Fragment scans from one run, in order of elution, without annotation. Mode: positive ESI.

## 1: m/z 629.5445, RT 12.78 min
149.0446 32
167.0548 15
284.2757 3
360.2366 100
361.2400 13

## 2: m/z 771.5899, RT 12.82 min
72.9191 3
75.0266 8
93.0374 3
99.0922 15
117.0731 5
149.0444 29
167.0559 14
271.9158 4
286.2209 4
304.2317 4
328.2645 7
360.2372 100
361.2415 7
455.7390 5

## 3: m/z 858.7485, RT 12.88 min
69.0453 3
75.0266 100
93.0370 23
117.0730 51
143.0633 13
149.0445 7
167.0996 9
184.2058 5
185.1104 14
186.2213 58
187.2250 3
286.2190 13
304.2295 22
305.2329 2
328.2651 26
329.2680 3
360.2369 22
361.2406 3

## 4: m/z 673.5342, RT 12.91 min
75.0266 100
93.0369 25
117.0730 40
149.0443 2
286.2190 14
304.2292 21
305.2315 2
328.2651 12
360.2368 5

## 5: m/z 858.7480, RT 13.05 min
69.0452 5
75.0266 100
93.0370 26
117.0731 52
143.0633 17
149.0444 8
167.0995 12
184.2068 4
185.1098 21
186.2214 59
286.2188 13
304.2293 25
328.2652 29
329.2674 4
360.2372 22

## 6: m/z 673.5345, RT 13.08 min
75.0266 100
93.0369 27
117.0730 41
149.0446 2
286.2189 15
304.2293 23
305.2310 2
328.2650 11
360.2366 4

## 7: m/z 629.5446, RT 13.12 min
149.0446 33
167.0549 17
284.2779 3
360.2368 100
361.2385 11

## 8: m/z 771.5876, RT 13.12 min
70.0848 4
75.0265 17
99.0918 18
113.9382 6
149.0442 42
167.0549 15
168.8761 4
184.8748 4
215.0773 4
304.2292 8
328.2641 18
360.2366 100
361.2409 8
401.0127 5
421.0497 5
471.1511 5
597.8925 5
759.0421 5

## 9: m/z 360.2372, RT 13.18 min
70.8851 3
84.9296 3
90.0216 4
95.0144 3
115.8459 3
148.8134 3
149.0445 25
161.1581 3
161.2099 4
167.0555 6
287.9115 4
295.7048 4
360.2370 100

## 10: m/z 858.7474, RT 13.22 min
69.0452 13
75.0266 100
93.0368 23
117.0731 47
143.0633 49
148.8150 2
167.0998 29
184.2066 3
185.1102 53
186.1127 4
186.2213 51
286.2198 11
291.6968 4
304.2301 22
328.2647 26
360.2376 18
361.2361 4
471.2997 3

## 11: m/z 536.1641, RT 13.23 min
67.0946 5
73.0475 13
91.0577 5
108.0215 6
115.8721 8
149.0445 49
167.0556 27
221.0831 8
239.0943 10
273.2687 8
281.0512 40
299.0615 100
300.0614 12
334.8567 7
344.9751 24
415.0372 10

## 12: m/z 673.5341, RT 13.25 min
75.0266 100
93.0369 28
117.0730 41
286.2188 14
304.2293 24
305.2317 2
328.2652 11
360.2366 5

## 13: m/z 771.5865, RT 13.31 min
75.0266 13
75.8961 3
90.0199 3
99.0920 5
103.0762 2
117.0737 5
132.1109 2
149.0445 24
167.0553 11
193.1741 3
286.2206 4
304.2305 4
328.2648 6
360.2369 100
361.2377 11

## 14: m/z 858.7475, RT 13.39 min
69.0452 11
75.0266 100
93.0369 29
117.0730 47
143.0631 42
149.0445 8
167.0549 2
167.0994 29
184.2062 6
185.1100 47
186.1131 5
186.2212 60
187.2246 2
286.2191 11
304.2295 25
328.2648 28
360.2370 32
361.2376 4

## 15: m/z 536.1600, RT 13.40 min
73.0474 16
91.0577 8
149.0445 50
167.0549 17
221.0839 7
223.0639 9
225.0430 3
227.0220 2
239.0951 3
281.0504 43
282.0522 7
299.0610 100
300.0618 13
326.9672 4
341.0193 3
344.9751 24
359.0274 9
415.0365 7

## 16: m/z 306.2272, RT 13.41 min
75.0266 41
76.0260 9
77.0232 5
93.0368 8
113.9354 3
142.9389 3
148.8157 3
227.0694 3
243.2314 17
244.2298 5
250.7381 3
287.2215 100
288.2188 43
289.2211 5
306.2288 80

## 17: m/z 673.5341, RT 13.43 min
75.0266 100
93.0369 24
117.0730 41
149.0446 4
167.0549 2
286.2188 15
304.2293 22
328.2651 12
360.2368 11

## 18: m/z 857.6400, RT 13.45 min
143.0633 40
149.0445 15
167.0547 3
167.0994 37
182.1900 6
184.2057 22
185.1101 62
186.1107 2
186.2211 64
286.2192 12
304.2296 34
328.2644 100
329.2692 3
360.2360 78
361.2417 3
402.2903 2
695.5156 2

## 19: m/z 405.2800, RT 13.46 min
63.9604 3
72.9197 3
117.9568 3
127.9652 4
149.0449 6
150.0449 6
151.0411 48
167.0560 5
169.0523 22
247.8078 3
270.2881 4
291.6808 4
361.2433 7
362.2372 100
363.2371 38
385.3432 4

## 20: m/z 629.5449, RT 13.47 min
75.0265 3
149.0446 32
167.0551 14
186.2216 2
284.2767 5
360.2371 100
361.2383 13

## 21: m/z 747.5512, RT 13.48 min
74.0970 71
75.0267 100
93.0371 25
117.0731 43
165.8573 2
202.0453 2
223.0647 10
225.0435 3
286.2188 15
304.2295 33
328.2654 14
360.2395 5
640.0439 3
727.6767 3

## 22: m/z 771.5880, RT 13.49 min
75.0265 17
93.0370 6
99.0919 7
100.1128 2
117.0730 6
149.0445 36
167.0551 16
286.2195 9
304.2306 8
328.2644 11
360.2366 100
361.2403 12

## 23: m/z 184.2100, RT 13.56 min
55.0548 3
69.0452 16
69.0702 4
74.0782 2
75.0264 18
79.9042 2
81.1069 2
93.0368 4
98.0539 2
104.1405 2
111.1177 3
112.0353 2
113.9367 3
143.0631 63
148.8144 3
167.0995 100
169.0789 6

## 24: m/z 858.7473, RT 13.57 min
69.0453 8
75.0266 100
93.0369 25
117.0730 44
143.0632 29
149.0446 19
167.0550 9
167.0997 17
184.2050 7
185.1102 32
186.1127 4
186.2212 71
286.2187 13
304.2292 25
328.2650 28
329.2704 3
360.2369 77
361.2407 9

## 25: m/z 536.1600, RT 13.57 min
73.0472 17
91.0576 4
149.0446 56
167.0554 20
221.0837 3
223.0634 3
225.0431 4
239.0948 8
281.0500 45
282.0518 4
299.0609 100
300.0613 13
344.9758 23
345.9778 3
359.0287 10
415.0366 10
472.0729 2

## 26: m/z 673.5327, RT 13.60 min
75.0265 100
76.0259 2
93.0368 27
117.0728 42
149.0443 11
167.0549 3
286.2184 18
304.2288 29
305.2315 2
328.2648 16
329.2673 2
360.2366 26
361.2388 3

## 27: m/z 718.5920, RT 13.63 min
64.0188 5
75.0266 100
78.9055 6
93.0369 27
117.0729 47
149.0450 38
167.0555 7
181.0714 6
240.8010 7
286.2216 12
304.2295 31
328.2669 25
360.2368 85

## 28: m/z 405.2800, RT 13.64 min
149.0448 8
150.0443 8
151.0409 28
152.0438 3
167.0551 3
168.0551 5
169.0516 15
361.2393 8
362.2360 100
363.2375 33
364.2387 4

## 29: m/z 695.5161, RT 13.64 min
63.0689 3
72.9174 4
75.0592 4
113.9350 7
149.0460 6
184.0452 4
360.2375 9
393.7493 5
466.3138 100
467.3171 18
550.5157 5
651.5250 9
695.5128 87

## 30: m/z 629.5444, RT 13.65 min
75.0266 4
149.0445 37
167.0551 17
186.2219 5
284.2768 4
360.2364 100
361.2395 16

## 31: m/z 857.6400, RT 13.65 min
143.0629 66
148.8132 2
149.0443 16
167.0544 4
167.0994 48
184.2054 13
185.1099 92
186.2211 42
304.2293 28
306.0523 3
328.2651 55
360.2359 100
373.1350 3
556.9941 4
695.5159 28
709.7161 4

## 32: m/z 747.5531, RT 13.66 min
74.0970 7
75.0266 100
93.0369 30
117.0730 44
149.0449 3
223.0631 9
225.0421 3
286.2187 14
304.2295 26
328.2649 12
360.2371 8

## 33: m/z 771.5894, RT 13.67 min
75.0266 17
93.0368 5
117.0728 7
149.0445 33
167.0550 14
286.2190 7
304.2298 9
328.2651 7
360.2365 100
361.2383 11

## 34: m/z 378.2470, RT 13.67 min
75.0266 5
144.0677 4
149.0444 69
167.0551 40
168.0548 4
186.2214 5
246.2281 4
273.7896 4
286.2189 33
304.2299 48
360.2364 100
361.2402 25

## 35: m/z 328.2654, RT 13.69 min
75.0266 100
76.0262 3
93.0369 19
117.0730 22
242.2287 3
286.2188 41
287.2209 6
304.2291 33
305.2320 5
328.2650 78

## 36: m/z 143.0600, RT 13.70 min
55.0548 6
69.0453 29
97.1016 6
143.0632 100

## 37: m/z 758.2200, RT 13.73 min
73.0472 46
91.0575 17
149.0446 50
167.0549 29
221.0838 27
225.0419 22
227.0223 10
239.0940 22
268.9774 5
281.0501 44
285.0093 11
299.0608 100
300.0619 5
341.0154 15
344.9745 27
355.0699 13
359.0261 50
415.0357 10

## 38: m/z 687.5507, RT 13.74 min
75.0266 100
93.0370 29
117.0730 38
149.0449 3
286.2197 8
300.2345 2
304.2292 14
318.2448 12
328.2663 6
342.2817 5
360.2367 2

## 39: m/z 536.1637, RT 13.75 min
73.0473 15
91.0578 4
149.0446 44
167.0548 22
221.0830 11
223.0642 7
225.0431 2
239.0948 4
281.0505 41
282.0519 6
283.0293 2
299.0607 100
300.0621 14
344.9750 22
345.9755 2
359.0275 9
415.0361 10
416.0404 3

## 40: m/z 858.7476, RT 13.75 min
69.0452 10
75.0265 100
93.0368 24
117.0729 45
143.0632 43
149.0444 26
167.0549 14
167.0995 19
184.2052 7
185.1099 41
186.1129 4
186.2210 73
286.2191 15
304.2294 22
328.2653 22
360.2367 92
361.2390 14

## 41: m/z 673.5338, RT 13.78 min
75.0264 100
76.0259 2
93.0368 24
117.0728 40
149.0443 13
167.0548 4
286.2183 19
304.2287 27
305.2313 3
328.2647 11
360.2365 31
361.2388 4

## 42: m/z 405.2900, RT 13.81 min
149.0447 10
150.0444 12
151.0410 46
152.0432 6
167.0548 6
168.0551 5
169.0514 26
170.0541 3
318.2469 2
361.2400 9
362.2358 100
363.2374 34
364.2359 4

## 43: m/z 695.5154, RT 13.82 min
149.0448 10
158.0005 2
167.0558 3
167.2003 2
240.9017 3
360.2358 24
466.3132 100
466.3755 5
467.3174 18
472.2534 3
503.0794 3
595.4675 3
695.5168 87

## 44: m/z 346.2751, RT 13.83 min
75.0266 100
76.0261 4
93.0369 25
117.0730 22
230.2109 4
242.2291 4
260.2401 3
286.2188 48
287.2211 7
304.2293 48
305.2323 7

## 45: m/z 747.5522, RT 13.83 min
75.0266 100
76.0261 2
93.0369 26
117.0730 43
223.0630 9
225.0425 4
286.2189 14
304.2292 22
328.2651 12
360.2368 6

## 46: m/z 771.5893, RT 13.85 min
75.0266 19
93.0369 5
117.0729 7
149.0446 34
167.0551 17
286.2189 8
304.2298 9
328.2651 8
360.2367 100
361.2388 10

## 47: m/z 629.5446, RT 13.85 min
75.0267 3
149.0445 33
167.0552 17
186.2224 4
284.2771 3
360.2368 100
361.2394 14

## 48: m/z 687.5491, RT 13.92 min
75.0266 100
93.0369 29
117.0730 43
149.0442 3
286.2184 8
300.2360 5
304.2289 13
318.2454 12
328.2647 6
342.2826 5
360.2386 4
374.2537 2

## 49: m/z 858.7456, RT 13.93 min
69.0453 12
75.0266 100
93.0369 27
117.0730 45
143.0632 44
149.0443 16
167.0550 8
167.0995 18
184.2054 10
185.1101 35
186.1127 4
186.2211 70
286.2188 14
304.2293 25
328.2648 33
329.2685 4
360.2368 71
361.2379 10

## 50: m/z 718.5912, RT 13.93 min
68.0237 4
72.9215 3
75.0266 100
88.9598 4
93.0370 26
117.0730 44
149.0450 15
167.0552 5
213.1174 4
304.2293 23
328.2657 17
360.2372 45
382.4442 5
487.9504 4
672.2617 5

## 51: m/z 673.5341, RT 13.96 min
75.0265 100
76.0260 2
93.0369 24
117.0729 41
149.0445 8
167.0550 3
286.2186 17
304.2291 24
305.2314 2
328.2651 11
360.2369 19
361.2390 2

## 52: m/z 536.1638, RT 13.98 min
73.0474 16
91.0576 8
149.0444 42
167.0548 26
221.0848 8
223.0632 4
225.0425 2
239.0956 7
281.0504 40
282.0529 2
283.0305 4
299.0608 100
300.0632 11
344.9745 20
359.0271 10
390.3098 2
415.0360 10
463.4771 3

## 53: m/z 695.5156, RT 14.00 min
149.0445 3
167.0553 2
252.1937 3
291.6900 3
360.2369 16
388.3484 2
447.3235 2
466.3143 69
467.3180 12
550.0614 2
628.9825 2
695.5158 100

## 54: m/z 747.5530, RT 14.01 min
74.0969 4
75.0265 100
93.0368 29
117.0729 45
223.0629 9
225.0421 4
286.2185 14
304.2289 24
305.2321 2
328.2649 13
360.2361 6

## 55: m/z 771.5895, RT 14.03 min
75.0266 18
93.0369 7
117.0730 7
149.0446 34
167.0551 17
286.2198 7
304.2285 10
328.2655 8
360.2369 100
361.2395 10

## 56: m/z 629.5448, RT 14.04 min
75.0267 2
149.0445 32
167.0556 14
210.2332 2
218.0515 2
291.6822 3
317.3112 2
323.1054 2
357.2419 2
360.2365 100
361.2385 15
372.4464 2
433.2123 2

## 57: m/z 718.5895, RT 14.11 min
75.0265 100
77.0234 4
90.0245 5
93.0370 22
117.0726 39
149.0449 9
169.7977 4
215.2758 4
227.0192 5
286.2200 10
304.2287 21
328.2646 9
360.2361 47
538.9385 5
575.4966 6

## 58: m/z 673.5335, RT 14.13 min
75.0266 100
76.0261 2
93.0369 25
117.0730 41
149.0445 5
167.0550 2
286.2188 16
304.2292 25
305.2318 3
328.2652 11
360.2369 13
361.2393 2

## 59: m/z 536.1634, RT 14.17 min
73.0473 25
148.8177 8
149.0444 45
167.0553 26
180.8087 6
221.0852 6
281.0514 43
299.0612 100
318.7918 23
319.7977 8
336.8015 8
344.9748 12
359.0312 9
363.7901 27
381.7985 13
408.7892 12
415.0359 14
426.7914 8

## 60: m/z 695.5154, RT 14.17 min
72.9200 4
90.0243 5
136.9297 4
149.0442 5
209.2234 4
340.8354 5
360.2401 8
466.3134 57
467.3183 6
695.5157 100

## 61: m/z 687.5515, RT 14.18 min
75.0266 100
80.0267 2
93.0370 26
107.1187 2
117.0730 40
143.8502 3
149.0457 3
191.1325 2
213.1848 2
250.7600 2
286.2195 10
304.2301 14
318.2458 13
328.2675 3
499.9082 3
640.5959 3

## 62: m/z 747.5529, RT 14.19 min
74.0970 7
75.0266 100
93.0369 29
117.0730 44
223.0632 8
225.0421 4
286.2192 14
304.2293 26
305.2316 2
328.2649 12
360.2378 6

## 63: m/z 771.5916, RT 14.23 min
72.0958 2
75.0266 27
79.0355 2
93.0369 4
117.0734 10
134.1755 3
149.0449 34
167.0549 18
189.9731 3
190.9504 3
286.2191 10
291.6909 4
304.2296 15
328.2662 6
360.2364 100
361.2392 12
684.2487 3

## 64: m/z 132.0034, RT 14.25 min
72.9376 5
73.0653 2
78.9993 6
88.0045 100
89.0022 40
97.0097 44
98.0074 17
98.9615 7
100.0144 5
100.9568 3
106.0145 2
113.9635 5
115.9640 90
116.9728 4
117.9594 37
118.9672 2

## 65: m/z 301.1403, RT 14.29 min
75.0267 9
148.8184 8
188.8774 16
193.8800 8
206.8873 100
208.8829 27
218.8682 31
219.8976 27
224.8980 41
226.8929 10
236.8774 84
237.9084 74
243.0787 7
254.8878 50
255.8825 26
278.8722 13
290.0948 7
301.1406 15

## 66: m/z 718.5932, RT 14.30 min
61.8872 4
72.9193 6
75.0265 100
81.0600 5
93.0368 27
117.0728 53
149.0445 8
286.2193 11
304.2285 33
328.2644 25
360.2373 49
505.0401 6
514.1334 7
560.6710 5

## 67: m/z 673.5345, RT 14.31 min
75.0266 100
76.0261 2
93.0369 26
117.0730 39
149.0446 4
286.2188 15
304.2293 23
305.2317 2
328.2651 10
360.2369 10

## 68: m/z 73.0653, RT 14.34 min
50.0248 9
55.6360 9
60.2651 11
73.0654 100

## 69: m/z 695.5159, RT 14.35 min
54.8966 5
54.9053 6
81.8745 7
144.0643 7
267.7033 7
323.9986 8
466.3120 24
695.5192 100

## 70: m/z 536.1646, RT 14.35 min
72.9173 6
73.0473 10
89.0059 6
90.9959 6
91.8749 6
146.8219 6
149.0446 44
167.0550 27
180.9644 7
221.0850 7
239.0946 7
271.8257 7
281.0514 50
283.0287 7
299.0608 100
300.0614 15
318.7910 9
344.9757 24

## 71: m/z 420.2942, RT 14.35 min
75.0267 82
93.0370 40
108.0449 33
117.0732 31
141.1135 8
149.0237 27
149.0446 100
167.0556 38
171.1383 15
248.9477 10
266.9563 46
286.2196 10
304.2301 16
335.8120 7
337.1801 9
357.2080 15
360.2375 41
361.2415 8

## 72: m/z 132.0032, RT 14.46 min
60.0449 3
72.9377 100
73.0653 7
78.9992 4
86.0968 2
88.0046 66
89.0023 26
90.9480 26
97.0098 37
98.0074 13
98.9617 3
100.0140 3
105.0700 3
113.9637 79
114.9649 2
115.9640 55
116.9725 3
117.9595 23

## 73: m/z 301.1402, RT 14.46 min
79.9669 4
96.1161 3
188.8780 17
189.0087 5
206.8874 86
208.8825 31
218.8674 25
219.8982 19
224.8976 35
226.8931 20
236.8775 100
237.8813 7
237.9080 21
250.8949 4
254.8883 25
255.8816 7
255.9185 4
301.1415 7

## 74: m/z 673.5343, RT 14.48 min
75.0266 100
76.0261 2
93.0369 30
117.0730 40
149.0447 3
286.2188 13
304.2294 23
305.2319 3
328.2651 11
360.2369 8

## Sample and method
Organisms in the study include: Bacteria, Fungi
Acquired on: Q Exactive Plus
Study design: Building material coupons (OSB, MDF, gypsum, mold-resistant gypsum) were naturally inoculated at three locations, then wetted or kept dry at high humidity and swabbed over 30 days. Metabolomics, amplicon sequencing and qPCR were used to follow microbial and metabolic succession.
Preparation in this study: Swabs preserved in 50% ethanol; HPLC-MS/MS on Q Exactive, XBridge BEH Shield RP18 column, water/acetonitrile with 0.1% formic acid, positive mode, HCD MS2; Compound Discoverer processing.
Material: building material coupon swab
Setting: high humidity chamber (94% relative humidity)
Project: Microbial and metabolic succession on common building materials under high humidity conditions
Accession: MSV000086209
